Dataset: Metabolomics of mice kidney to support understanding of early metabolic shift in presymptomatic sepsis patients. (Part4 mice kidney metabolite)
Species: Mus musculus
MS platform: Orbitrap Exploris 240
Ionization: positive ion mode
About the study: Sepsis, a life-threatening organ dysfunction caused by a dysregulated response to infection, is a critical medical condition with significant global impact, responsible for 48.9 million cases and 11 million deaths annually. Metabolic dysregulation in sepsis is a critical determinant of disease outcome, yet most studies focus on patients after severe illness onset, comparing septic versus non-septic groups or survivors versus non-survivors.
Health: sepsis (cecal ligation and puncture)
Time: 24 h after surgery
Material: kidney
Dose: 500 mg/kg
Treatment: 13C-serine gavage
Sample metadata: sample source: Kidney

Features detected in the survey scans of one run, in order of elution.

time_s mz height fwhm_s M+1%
337 509.306 8.3e5 3 -
337 440.212 8.3e5 3 -
337 421.764 7.8e5 3 -
337 672.841 7.6e5 3 51
337 451.230 5.4e5 3 -
337 345.224 5.1e5 3 -
338 260.161 2.8e6 4 11
338 631.792 2.7e6 3 68
338 570.325 2.2e6 3 29
338 409.245 1.1e6 4 21
338 466.753 8.1e5 3 45
338 524.271 6.4e5 3 34
338 242.150 6.2e5 3 -
338 517.767 5.7e5 3 -
338 642.783 5.4e5 3 60
338 282.142 4.7e5 7 -
338 451.266 4.5e5 3 -
338 565.820 4.4e5 3 -
338 485.359 2.3e6 3 28
338 283.129 1.4e6 3 -
338 316.212 1.3e6 3 -
338 512.290 1.0e6 3 66
338 381.711 9.0e5 3 36
338 132.102 7.7e5 7 -
338 627.899 7.1e5 3 64
338 318.166 6.0e5 4 -
338 225.121 4.9e5 3 -
338 157.134 4.5e5 3 -
338 444.725 4.5e5 3 54
339 275.100 1.5e6 3 -
339 136.076 1.2e6 3 -
339 320.182 1.1e6 3 -
339 290.171 1.0e6 3 -
339 489.257 9.3e5 3 -
339 399.266 7.2e5 3 -
339 332.182 5.7e5 3 -
340 302.196 2.1e6 3 14
340 416.214 1.4e6 3 35
340 427.248 9.4e5 3 46
340 342.164 5.7e5 3 -
340 619.292 4.5e5 3 90
340 331.234 3.1e6 3 18
340 214.107 2.3e6 6 17
340 286.176 2.0e6 3 -
340 332.170 1.7e6 3 -
340 89.060 1.4e6 3 -
340 133.086 1.3e6 3 -
340 216.114 9.6e5 6 -
340 217.105 9.4e5 3 -
340 665.880 8.8e5 3 65
340 499.317 8.2e5 3 51
340 637.822 7.7e5 3 76
340 692.044 6.5e5 3 99
340 303.132 6.2e5 2 -
340 319.140 5.9e5 3 -
340 324.192 4.6e5 3 -
340 461.236 4.4e5 3 -
341 232.118 2.8e6 3 13
341 254.100 2.8e6 3 13
341 401.287 1.5e6 3 -
341 256.107 1.2e6 3 -
341 549.781 1.1e6 3 51
341 430.278 5.9e5 3 -
341 565.309 5.7e5 3 -
341 177.112 5.1e5 3 -
341 523.257 5.0e5 3 61
341 409.207 4.7e5 6 -
341 382.245 4.6e5 3 -
341 501.315 4.3e5 3 -
342 375.729 2.5e6 3 50
342 324.156 2.3e6 3 -
342 356.758 2.1e6 3 35
342 234.125 1.3e6 3 -
342 377.146 1.1e6 3 -
342 241.116 1.1e6 3 -
342 292.133 9.7e5 3 -
342 359.240 9.1e5 4 -
342 189.123 8.1e5 3 -
342 494.520 7.6e5 3 72
342 251.077 5.9e5 3 -
342 399.253 5.8e5 3 -
342 137.046 5.5e5 3 -
342 274.176 5.4e5 4 -
342 317.182 5.2e5 3 -
342 389.251 5.0e5 3 -
342 173.128 4.8e5 3 -
342 201.123 4.5e5 5 -
342 346.138 4.4e5 3 -
342 418.907 2.6e6 3 59
342 627.857 2.0e6 3 72
342 505.737 1.8e6 3 49
342 659.024 1.5e6 3 105
342 529.822 1.5e6 3 45
342 252.158 1.2e6 3 -
342 521.706 1.1e6 3 52
342 402.271 9.7e5 3 18
342 444.293 8.8e5 3 -
342 100.076 8.0e5 3 -
342 480.714 7.8e5 3 -
342 351.166 7.6e5 3 -
342 418.266 6.9e5 3 -
342 608.971 6.4e5 3 74
342 446.225 6.3e5 3 -
342 537.566 4.7e5 3 63
342 558.336 4.6e5 3 -
343 246.097 1.7e6 3 17
343 248.113 1.2e6 3 -
343 322.708 1.2e6 3 -
343 817.405 1.1e6 3 40
343 268.079 9.9e5 3 -
343 230.102 7.4e5 3 -
343 552.267 7.2e5 3 -
343 248.104 7.2e5 3 -
343 334.197 6.1e5 7 -
343 452.251 5.8e5 3 -
343 537.817 5.6e5 3 -
343 212.092 5.2e5 4 -
343 221.092 4.9e5 7 -
344 286.182 3.5e6 3 26
344 546.794 2.9e6 3 24
344 306.197 2.8e6 3 32
344 502.299 2.2e6 3 32
344 233.150 2.0e6 3 -
344 571.357 1.8e6 3 25
344 611.388 1.3e6 3 36
344 398.222 1.1e6 3 41
344 466.628 9.5e5 3 81
344 213.160 9.1e5 3 -
344 407.214 8.7e5 3 -
344 340.184 7.5e5 3 -
344 429.196 7.0e5 3 -
344 565.260 6.5e5 3 -
344 430.303 4.3e5 3 -
344 654.029 1.8e6 3 111
344 340.198 1.5e6 3 -
344 72.081 1.2e6 3 -
344 317.161 9.2e5 2 -
344 229.118 7.7e5 3 -
344 225.121 6.9e5 3 -
344 444.241 6.7e5 3 49
344 312.203 5.3e5 3 -
344 161.071 5.1e5 3 -
344 371.266 5.0e5 3 -
345 373.281 3.6e6 4 20
345 714.488 2.8e6 3 36
345 384.772 2.0e6 3 48
345 442.267 1.3e6 3 43
345 268.127 1.2e6 3 -
345 421.255 9.4e5 4 21
345 535.327 8.0e5 3 58
345 603.799 7.9e5 3 -
345 256.850 6.1e5 3 -
345 624.298 4.7e5 3 -
346 345.250 2.8e6 3 18
346 585.809 1.8e6 3 58
346 883.528 1.4e6 3 99
346 552.966 1.1e6 3 94
346 607.326 1.1e6 3 67
346 702.038 9.6e5 3 106
346 442.518 8.9e5 3 -
346 759.379 7.8e5 3 51
346 596.681 6.9e5 3 122
346 526.781 6.0e5 3 61
346 281.150 3.1e6 3 20
346 474.258 2.8e6 3 45
346 361.245 2.8e6 3 -
346 234.134 1.9e6 3 -
346 430.230 1.9e6 3 42
346 216.123 1.4e6 3 -
346 405.745 1.1e6 3 -
346 504.282 1.1e6 3 39
346 372.170 1.0e6 3 -
346 256.115 9.6e5 3 -
346 236.140 8.9e5 3 -
346 638.799 8.5e5 3 57
346 298.128 6.5e5 4 -
346 494.767 5.7e5 3 38
346 218.130 5.3e5 3 -
346 601.669 4.8e5 6 85
347 261.145 3.5e6 3 13
347 521.259 1.6e6 3 50
347 279.134 1.2e6 9 16
347 66.148 1.2e6 2 -
347 359.240 9.7e5 3 -
347 401.287 9.5e5 3 -
347 622.284 8.4e5 3 -
347 412.219 7.8e5 3 -
347 606.316 7.2e5 3 64
347 66.204 6.5e5 2 -
347 560.271 6.3e5 3 60
347 397.219 5.9e5 2 -
347 302.160 5.6e5 2 -
347 334.217 5.3e5 3 -
347 304.187 5.1e5 3 -
347 538.286 4.9e5 3 49
347 292.130 4.3e5 3 -
348 282.142 2.2e6 3 12
348 258.074 1.4e6 3 -
348 423.224 1.3e6 3 28
348 184.097 1.2e6 3 -
348 415.737 1.1e6 3 -
348 738.348 9.7e5 3 86
348 422.246 8.3e5 3 69
348 290.171 8.2e5 3 -
348 393.225 6.9e5 3 -
348 501.253 6.0e5 3 -
348 482.765 5.7e5 3 -
348 395.229 5.5e5 5 26
348 632.866 5.4e5 3 76
348 580.346 5.0e5 3 60
348 456.234 2.7e6 3 23
348 120.081 2.4e6 5 9
348 450.767 1.1e6 3 46
348 449.783 9.4e5 3 44
348 478.216 8.8e5 3 21
348 721.865 8.4e5 3 73
348 494.297 6.6e5 3 -
348 240.079 5.9e5 2 -
348 693.355 5.7e5 3 68
349 517.276 1.8e6 3 54
349 373.256 1.5e6 5 21
349 331.198 1.4e6 3 -
349 384.115 1.2e6 3 -
349 542.337 1.1e6 3 80
349 437.251 1.0e6 3 -
349 259.105 8.2e5 3 -
349 333.156 7.3e5 3 -
350 196.097 2.9e6 3 -
350 265.122 2.8e6 3 -
350 274.176 1.6e6 3 -
350 618.365 1.6e6 3 100
350 569.797 1.3e6 3 63
350 544.255 1.3e6 3 -
350 550.657 1.2e6 3 86
350 179.070 8.1e5 3 -
350 427.583 6.5e5 3 55
350 296.158 6.4e5 3 -
350 526.262 6.2e5 3 51
350 206.139 6.1e5 3 -
350 437.730 5.9e5 3 -
350 640.871 5.7e5 3 78
350 380.200 5.7e5 3 -
350 629.844 5.5e5 3 81
350 477.754 5.5e5 3 -
350 365.234 4.8e5 3 -
350 469.241 4.7e5 3 -
350 104.053 4.7e5 3 -
350 586.648 4.7e5 3 124
350 272.202 4.6e5 3 -
350 350.174 4.5e5 3 -
350 360.214 2.1e6 3 18
350 613.033 1.6e6 3 106
350 404.193 1.5e6 3 23
350 430.278 1.3e6 3 20
350 288.192 1.3e6 3 -
350 562.789 1.0e6 3 68
350 297.145 8.9e5 3 -
350 340.150 8.3e5 3 -
350 335.206 7.8e5 3 -
350 221.170 7.5e5 3 -
350 594.794 5.4e5 3 65
350 366.219 4.9e5 3 -
350 409.244 4.6e5 3 -
350 657.357 4.5e5 3 -
351 189.123 2.9e6 3 -
351 459.203 1.2e6 3 -
351 372.224 1.1e6 3 -
351 247.129 9.8e5 4 -
351 466.235 9.6e5 3 44
351 861.432 9.4e5 3 -
351 143.118 7.9e5 3 -
351 659.373 7.1e5 3 -
351 410.211 6.4e5 3 45
351 254.094 6.4e5 3 -
351 265.195 5.7e5 3 26
351 324.156 5.2e5 3 -
351 211.105 4.9e5 3 -
351 533.293 4.9e5 5 -
351 476.266 4.4e5 3 -
352 544.765 3.2e6 3 60
352 568.809 2.2e6 3 62
352 478.251 1.9e6 3 24
352 523.257 1.6e6 3 56
352 500.233 1.5e6 3 21
352 614.831 9.1e5 3 61
352 416.287 8.5e5 4 21
352 345.212 7.8e5 3 -
352 549.309 7.1e5 3 54
352 245.090 6.8e5 3 -
352 551.250 6.6e5 3 31
352 382.245 6.4e5 3 -
352 320.164 6.2e5 3 -
352 379.542 5.0e5 3 46
352 157.133 2.1e6 3 -
352 469.277 1.9e6 3 29
352 427.253 1.4e6 3 35
352 185.128 1.2e6 4 -
352 401.287 1.2e6 3 20
352 423.236 8.8e5 4 -
352 373.244 5.5e5 3 -
352 642.044 5.4e5 3 132
352 241.095 4.5e5 3 -
353 585.851 2.2e6 3 50
353 483.293 1.4e6 3 23
353 584.339 1.4e6 2 87
353 87.044 1.2e6 3 -
353 559.345 1.0e6 3 27
353 401.227 9.5e5 4 38
353 450.247 7.1e5 3 -
353 133.049 5.8e5 3 -
353 608.692 5.7e5 3 112
353 101.023 5.6e5 3 -
353 155.031 4.4e5 3 -
353 304.186 3.0e6 3 16
353 384.772 2.3e6 3 40
353 255.132 2.1e6 3 -
353 326.169 1.5e6 3 -
353 451.733 1.4e6 3 36
353 306.145 1.3e6 3 -
353 290.171 1.2e6 3 -
353 300.217 8.2e5 3 -
353 389.239 8.0e5 3 -
353 502.298 7.4e5 3 -
353 630.304 6.9e5 3 80
353 256.850 6.9e5 3 -
353 556.345 6.7e5 3 -
353 286.176 6.5e5 3 -
353 312.153 6.1e5 3 -
353 493.288 5.8e5 3 49
353 692.372 5.5e5 4 33
353 435.282 4.9e5 3 -
353 456.625 4.7e5 2 -
354 522.304 2.8e6 3 31
354 359.229 1.4e6 3 -
354 499.255 1.3e6 5 44
354 215.139 1.1e6 3 -
354 726.835 9.9e5 3 84
354 474.304 7.8e5 3 -
354 504.230 6.9e5 3 -
354 515.643 5.9e5 3 -
354 364.720 5.5e5 2 -
354 442.302 4.4e5 3 -
355 253.128 2.5e6 3 -
355 331.198 2.0e6 3 -
355 281.099 1.5e6 3 -
355 407.185 1.5e6 3 -
355 377.128 1.1e6 3 -
355 677.706 8.8e5 4 141
355 528.713 8.1e5 3 -
355 526.969 6.5e5 3 -
355 393.212 6.4e5 3 -
355 488.211 6.1e5 5 59
355 414.238 5.9e5 4 -
355 655.009 5.5e5 3 100
355 333.192 5.2e5 3 -
355 353.180 5.2e5 3 -
355 620.666 5.1e5 3 109
355 275.110 4.8e5 3 -
355 462.274 4.7e5 3 -
355 453.234 4.6e5 3 -
355 663.353 4.4e5 3 104
355 308.197 2.8e6 3 16
355 512.745 2.1e6 3 58
355 350.171 1.1e6 3 -
355 564.325 1.0e6 3 54
355 566.294 8.4e5 3 -
355 437.250 7.0e5 3 -
355 270.155 6.4e5 3 -
355 451.259 6.0e5 3 35
355 457.775 5.0e5 3 -
356 481.743 1.0e6 3 42
356 466.274 8.8e5 3 -
356 487.782 8.3e5 3 56
356 439.224 8.3e5 3 47
356 345.145 7.4e5 3 -
356 347.192 7.4e5 5 -
356 496.780 5.7e5 3 -
356 727.872 5.5e5 3 -
356 456.744 4.7e5 3 -
356 242.666 4.6e5 3 -
356 363.766 4.6e5 3 -
357 344.211 3.0e6 3 35
357 300.099 1.9e6 3 -
357 313.122 1.4e6 4 15
357 394.745 1.3e6 3 36
357 584.839 1.2e6 3 70
357 475.251 1.1e6 3 -
357 476.249 9.6e5 3 44
357 393.266 9.5e5 3 -
357 393.225 8.7e5 5 60
357 261.090 8.6e5 3 -
357 486.304 7.4e5 3 -
357 497.234 6.8e5 2 -
357 268.184 6.6e5 3 -
357 304.151 5.7e5 3 -
357 376.187 4.4e5 3 -
357 461.334 2.9e6 3 -
357 253.152 2.3e6 3 12
357 248.095 2.1e6 3 -
357 755.077 1.6e6 3 133
